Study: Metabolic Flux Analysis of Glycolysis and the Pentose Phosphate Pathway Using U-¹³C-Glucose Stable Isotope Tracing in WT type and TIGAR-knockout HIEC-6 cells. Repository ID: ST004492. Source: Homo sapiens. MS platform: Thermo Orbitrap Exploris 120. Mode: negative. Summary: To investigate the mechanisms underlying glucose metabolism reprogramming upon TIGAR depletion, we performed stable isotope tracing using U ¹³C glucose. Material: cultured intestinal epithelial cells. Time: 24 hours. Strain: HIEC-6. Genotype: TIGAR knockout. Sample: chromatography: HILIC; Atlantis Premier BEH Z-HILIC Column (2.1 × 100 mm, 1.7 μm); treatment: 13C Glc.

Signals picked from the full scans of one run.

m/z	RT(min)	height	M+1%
794.5335	0.38	6.9e5	-
225.0252	0.38	6.2e5	-
824.5810	0.38	5.4e5	-
411.2388	0.38	5.0e5	-
261.2531	0.38	2.7e5	-
263.2598	0.38	2.7e5	-
628.4116	0.38	2.1e5	-
878.6241	0.38	2.1e5	-
844.6083	0.39	1.6e6	53
370.2785	0.39	1.2e6	27
840.5767	0.39	7.4e5	-
166.0509	0.39	6.6e5	-
842.5923	0.39	6.4e5	-
533.4551	0.39	4.3e5	47
749.5304	0.39	4.2e5	-
748.5494	0.39	3.0e5	-
606.7182	0.39	2.1e5	-
340.2099	0.39	2.1e5	-
746.5337	0.39	2.1e5	-
847.6173	0.39	1.0e6	-
864.5759	0.39	9.8e5	55
746.5134	0.39	9.1e5	70
249.1496	0.39	8.9e5	27
184.9843	0.39	7.7e5	-
200.0120	0.39	6.8e5	-
841.5735	0.39	6.7e5	-
890.5916	0.39	6.2e5	-
277.2173	0.39	5.9e5	-
149.0608	0.39	5.7e5	-
422.3275	0.39	5.1e5	44
804.5758	0.39	5.1e5	-
791.5335	0.39	5.0e5	52
838.5602	0.39	4.8e5	70
353.2098	0.39	4.5e5	-
193.0870	0.39	3.8e5	-
774.5442	0.39	3.7e5	65
815.5590	0.39	3.6e5	-
355.1581	0.39	3.5e5	-
769.5217	0.39	3.5e5	-
187.0976	0.39	3.1e5	-
807.5857	0.39	2.9e5	-
697.3918	0.39	2.4e5	-
799.5599	0.39	2.2e5	-
805.6106	0.39	2.1e5	-
812.5447	0.39	2.1e5	-
790.5605	0.39	2.1e6	47
819.5863	0.39	2.1e6	54
770.5343	0.39	1.7e6	53
821.6019	0.39	1.4e6	45
793.5707	0.39	1.3e6	62
356.2628	0.39	1.1e6	-
268.2364	0.39	6.9e5	-
299.2016	0.39	5.7e5	-
431.1948	0.39	5.4e5	-
451.3623	0.39	4.0e5	-
762.5079	0.39	3.9e5	-
795.5378	0.39	3.7e5	-
796.5484	0.39	3.5e5	-
582.2838	0.39	3.2e5	-
323.1687	0.39	2.7e5	-
721.5008	0.39	2.7e5	-
833.6018	0.39	2.7e5	-
765.5208	0.39	2.6e5	-
238.0721	0.39	2.5e5	-
397.2264	0.39	2.5e5	-
779.5554	0.39	2.2e5	-
833.6407	0.39	2.0e5	-
748.5281	0.40	1.1e6	-
165.0409	0.40	1.0e6	-
152.0353	0.40	7.6e5	-
149.0096	0.40	6.0e5	-
299.0264	0.40	5.3e5	-
766.5402	0.40	4.9e5	-
814.5605	0.40	4.3e5	-
764.5446	0.40	4.0e5	50
720.5181	0.40	3.2e5	40
208.0728	0.40	3.0e5	-
434.2372	0.40	2.7e5	-
474.2336	0.40	2.5e5	-
196.1425	0.40	2.1e5	-
247.1704	0.40	2.0e5	-
766.3756	0.40	2.0e5	-
354.2472	0.40	1.2e6	31
788.5443	0.40	7.2e5	47
251.2016	0.40	7.0e5	26
768.5183	0.40	6.7e5	-
830.5916	0.40	3.6e5	-
283.2280	0.40	2.9e5	-
692.4663	0.40	2.8e5	-
445.1867	0.40	2.6e5	-
776.5442	0.40	2.5e5	-
801.5969	0.40	2.2e5	-
694.4819	0.40	2.1e5	-
802.5612	0.40	2.1e5	-
570.2839	0.40	2.0e5	-
342.2472	0.41	1.6e6	20
135.0451	0.41	1.4e6	15
225.1860	0.41	1.1e6	-
690.4503	0.41	1.1e6	51
556.2681	0.41	8.5e5	32
239.2017	0.41	8.0e5	-
764.5231	0.41	7.0e5	-
722.5130	0.41	6.8e5	44
720.4971	0.41	4.9e5	-
762.5290	0.41	4.1e5	56
249.1862	0.41	3.8e5	-
226.1894	0.41	3.3e5	-
365.1393	0.41	3.1e5	-
795.5778	0.41	2.8e5	-
309.2048	0.41	2.7e5	-
433.3322	0.41	2.3e5	-
693.4602	0.41	2.3e5	-
737.4715	0.41	2.2e5	-
481.1633	0.41	2.2e5	-
317.2123	0.41	1.9e5	-
113.0608	0.41	1.9e5	-
666.4506	0.41	1.8e6	51
299.2592	0.41	1.1e6	20
664.4350	0.41	6.1e5	38
788.5239	0.41	5.2e5	-
283.1106	0.41	5.2e5	-
295.2280	0.41	4.9e5	24
580.2680	0.41	4.7e5	54
237.1861	0.41	4.3e5	-
803.6026	0.41	3.3e5	-
534.2836	0.41	2.9e5	-
283.1375	0.41	2.8e5	-
357.2661	0.41	2.6e5	-
805.5731	0.41	2.6e5	-
742.5389	0.41	2.5e5	-
235.2284	0.41	2.2e5	-
273.1860	0.41	2.2e5	-
339.1813	0.41	2.0e5	-
328.2314	0.42	1.3e6	21
239.1289	0.42	7.7e5	-
708.4458	0.42	4.6e5	-
150.0019	0.42	2.7e5	-
287.1428	0.42	1.9e5	-
135.0452	0.42	2.0e6	10
269.2123	0.42	1.7e6	16
195.1391	0.42	1.4e6	-
722.5340	0.42	6.9e5	38
248.9734	0.42	4.7e5	-
144.0455	0.42	4.5e5	-
734.4611	0.42	3.6e5	34
711.4559	0.42	2.6e5	-
207.1391	0.42	2.3e5	-
319.2279	0.42	2.2e5	-
281.1734	0.42	2.2e5	-
736.4762	0.42	2.1e5	-
314.2160	0.42	1.9e5	-
211.1703	0.43	7.4e5	12
168.9894	0.43	7.0e5	-
151.0401	0.43	4.5e5	-
197.0204	0.43	4.2e5	-
223.1704	0.43	3.5e5	-
136.0166	0.43	3.4e5	-
277.1808	0.43	2.0e5	-
235.1703	0.43	4.6e5	18
709.4480	0.43	2.1e5	-
121.0295	0.43	1.8e6	-
298.1296	0.43	3.9e5	-
224.0564	0.43	3.6e5	-
255.1968	0.43	3.2e5	-
271.2279	0.44	1.4e6	19
285.2436	0.44	2.3e5	-
225.0720	0.44	5.5e5	-
151.0765	0.44	2.2e5	-
656.3576	0.44	2.0e5	-
197.1547	0.45	6.6e5	14
654.3412	0.45	2.9e5	45
630.3413	0.45	8.6e5	36
761.5818	0.45	8.5e5	42
608.3571	0.45	4.2e5	-
369.0564	0.45	4.1e5	-
241.1810	0.45	2.7e5	-
277.1446	0.46	9.3e5	20
759.5658	0.46	6.1e5	46
84.9906	0.46	3.7e5	-
230.9969	0.46	9.7e5	-
313.2385	0.46	1.9e5	-
353.0489	0.47	1.2e6	20
733.5503	0.47	3.8e5	51
582.3417	0.47	3.2e5	38
87.0034	0.47	2.1e5	-
241.0731	0.47	7.1e5	15
194.9058	0.47	6.2e5	-
201.0227	0.47	4.3e5	-
273.6289	0.47	3.5e5	-
309.1704	0.47	3.0e5	23
117.9287	0.48	1.0e6	-
183.1390	0.48	4.8e5	-
227.1653	0.48	2.7e5	18
236.0963	0.48	2.5e5	-
162.9824	0.48	6.7e5	-
93.0094	0.48	2.3e5	-
236.1054	0.48	1.2e6	12
221.1547	0.48	7.2e5	10
556.3050	0.48	3.6e5	-
273.1272	0.49	1.3e6	5
472.2188	0.49	2.1e5	-
109.0295	0.49	2.0e5	-
554.2895	0.50	1.8e6	19
225.0076	0.50	6.3e5	-
239.1263	0.50	2.8e5	-
99.0088	0.50	2.4e5	-
530.2896	0.50	2.3e5	-
98.9490	0.50	2.1e5	-
506.2888	0.50	9.3e5	26
834.5298	0.50	4.2e5	49
557.2995	0.50	3.2e5	54
169.1234	0.50	2.3e5	-
555.2834	0.51	1.1e6	46
414.2133	0.51	9.1e5	26
141.0169	0.51	6.4e5	-
159.9392	0.51	6.3e5	-
652.1985	0.51	4.2e5	36
610.2764	0.51	2.4e5	40
628.1985	0.51	7.1e5	35
531.2830	0.51	6.3e5	37
213.1496	0.51	4.7e5	14
172.0404	0.52	3.0e5	-
136.8917	0.52	1.6e6	-
269.1395	0.52	5.0e5	14
886.5455	0.53	9.5e5	45
885.5504	0.53	8.1e5	-
107.0502	0.53	2.2e5	-
259.1115	0.53	2.1e5	27
640.2925	0.53	2.0e5	29
161.9356	0.53	1.9e5	-
626.3464	0.53	5.6e5	38
883.5344	0.53	4.6e5	62
910.5444	0.53	1.9e5	44
555.2724	0.53	5.8e5	26
888.5588	0.53	4.6e5	63
226.0180	0.53	3.7e5	-
270.2075	0.53	3.3e5	-
203.0020	0.53	2.2e5	-
561.2929	0.53	2.0e5	34
273.1343	0.53	2.0e5	-
526.2576	0.54	1.7e6	28
508.3409	0.54	7.6e5	29
628.3625	0.54	4.3e5	40
509.2885	0.54	3.8e5	25
604.3628	0.54	3.3e5	30
478.2576	0.54	2.7e5	27
129.0558	0.54	2.6e5	-
297.1344	0.54	9.0e5	18
201.1133	0.54	8.5e5	-
125.0972	0.54	6.0e5	-
585.3884	0.54	4.0e5	34
329.2335	0.54	3.1e5	24
225.1496	0.54	1.9e5	-
136.8917	0.55	1.5e6	-
557.3564	0.55	1.2e6	27
602.3465	0.55	8.4e5	36
480.2732	0.55	6.6e5	24
506.3252	0.55	6.4e5	31
568.3621	0.55	5.9e5	28
199.1340	0.55	5.4e5	13
583.3699	0.55	3.8e5	41
565.3623	0.55	2.9e5	28
530.3017	0.55	2.8e5	34
563.3467	0.55	2.2e5	27
566.3460	0.55	2.1e5	39
464.3147	0.55	6.7e5	25
187.1340	0.55	4.2e5	-
537.3311	0.55	4.1e5	24
578.3465	0.55	4.0e5	36
540.3306	0.55	3.0e5	28
256.1918	0.55	2.4e5	-
600.3307	0.55	2.3e5	33
636.3496	0.55	2.2e5	-
612.2611	0.55	2.2e5	31
540.3672	0.55	2.1e5	30
566.3834	0.55	2.1e5	-
526.2944	0.56	1.2e6	22
436.2834	0.56	9.6e5	21
552.3308	0.56	9.4e5	27
527.2880	0.56	7.6e5	19
185.1183	0.56	5.4e5	-
401.0878	0.56	5.4e5	21
168.9894	0.56	5.3e5	-
462.2991	0.56	5.0e5	30
277.0177	0.56	4.7e5	-
177.0921	0.56	4.1e5	-
365.1176	0.56	3.7e5	-
481.3037	0.56	3.7e5	-
503.2881	0.56	3.6e5	-
526.3140	0.56	3.5e5	21
483.3196	0.56	3.4e5	21
483.1696	0.56	3.2e5	-
287.1401	0.56	3.1e5	-
149.0608	0.56	2.9e5	-
502.2944	0.56	2.8e5	19
600.2037	0.56	2.8e5	29
529.3032	0.56	2.6e5	-
435.2518	0.56	2.3e5	-
94.0298	0.56	2.3e5	-
349.1059	0.56	2.3e5	-
476.2782	0.56	2.0e5	-
678.3990	0.56	2.0e5	28
329.1905	0.56	1.5e6	17
498.2628	0.56	9.3e5	33
452.2783	0.56	6.3e5	19
134.0472	0.56	5.0e5	-
193.0904	0.56	4.1e5	-
173.1183	0.56	2.3e5	-
450.2627	0.56	1.9e5	-
498.2895	0.57	1.2e6	30
74.0070	0.57	9.4e5	-
141.0169	0.57	7.7e5	-
285.1262	0.57	5.6e5	16
193.0974	0.57	2.0e5	-
112.9856	0.57	2.6e5	-
201.0255	0.57	2.2e5	-
380.2207	0.57	2.1e5	-
289.1017	0.57	1.8e6	18
74.0070	0.57	1.6e6	-
333.0915	0.57	8.0e5	18
415.0945	0.57	2.8e5	29
166.0146	0.57	2.2e5	-
188.0386	0.58	5.0e5	10
171.0598	0.58	3.9e5	-
418.0691	0.58	3.6e5	16
461.9624	0.58	2.4e5	-
188.0387	0.59	6.8e5	7
171.1027	0.59	2.9e5	-
194.9058	0.60	2.0e6	-
112.9856	0.60	1.0e6	-
188.9863	0.60	3.0e5	-
136.8917	0.61	1.1e6	-
135.8948	0.61	4.2e5	-
161.9136	0.61	3.2e5	-
117.9287	0.62	1.1e6	10
144.8664	0.62	3.0e5	-
141.0170	0.63	7.0e5	-
171.0485	0.63	3.7e5	12
118.9269	0.64	2.7e5	-
114.9341	0.65	4.5e5	-
223.0284	0.65	1.8e6	-
136.8917	0.65	1.2e6	-
117.9287	0.65	1.1e6	-
141.0169	0.65	6.9e5	-
195.9058	0.66	3.5e5	-
158.9394	0.67	1.7e6	-
135.8948	0.67	4.1e5	-
141.0169	0.68	7.1e5	-
159.9392	0.68	5.6e5	5
168.9893	0.68	4.9e5	-
144.8664	0.68	3.4e5	-
118.9269	0.68	2.9e5	-
223.0284	0.68	1.8e6	-
158.9391	0.68	1.8e6	-
238.9128	0.68	4.8e5	-
135.8948	0.69	4.3e5	-
114.9341	0.70	5.3e5	-
241.0830	0.70	3.8e5	13
142.9249	0.70	3.8e5	-
117.9287	0.71	1.1e6	-
168.9893	0.71	4.7e5	-
136.8917	0.73	1.1e6	-
163.8403	0.74	8.6e5	-
141.0169	0.74	7.4e5	-
144.8664	0.74	3.8e5	-
207.0121	0.74	3.0e5	13
118.9269	0.74	2.6e5	-
192.8563	0.74	1.9e5	-
168.9894	0.75	4.8e5	-
304.9791	0.76	3.9e5	-
142.9249	0.76	3.4e5	-
223.0284	0.76	2.0e6	-
235.9737	0.76	1.7e6	-
136.8917	0.76	1.1e6	-
190.8593	0.77	3.0e5	-
158.9392	0.77	1.6e6	-
118.9269	0.77	2.6e5	-
223.0283	0.78	1.8e6	-
129.0557	0.78	9.7e5	-
115.0765	0.78	2.3e5	-
192.8563	0.78	2.1e5	-
135.8948	0.79	3.8e5	-
154.9474	0.79	2.4e5	-
146.9660	0.79	2.2e5	-
141.0169	0.80	6.8e5	-
167.8344	0.80	2.8e5	-
165.8373	0.81	8.4e5	-
144.8664	0.81	4.0e5	-
146.8634	0.81	3.0e5	-
136.8917	0.81	1.0e6	-
190.8592	0.81	3.0e5	-
129.0557	0.82	1.6e6	-
163.8403	0.83	8.5e5	-
168.9894	0.83	4.7e5	-
111.0200	0.83	3.7e5	-
129.0557	0.84	1.6e6	-
158.9391	0.84	1.5e6	-
159.9392	0.84	5.1e5	-
223.0284	0.84	1.9e6	-
117.9287	0.85	9.5e5	-
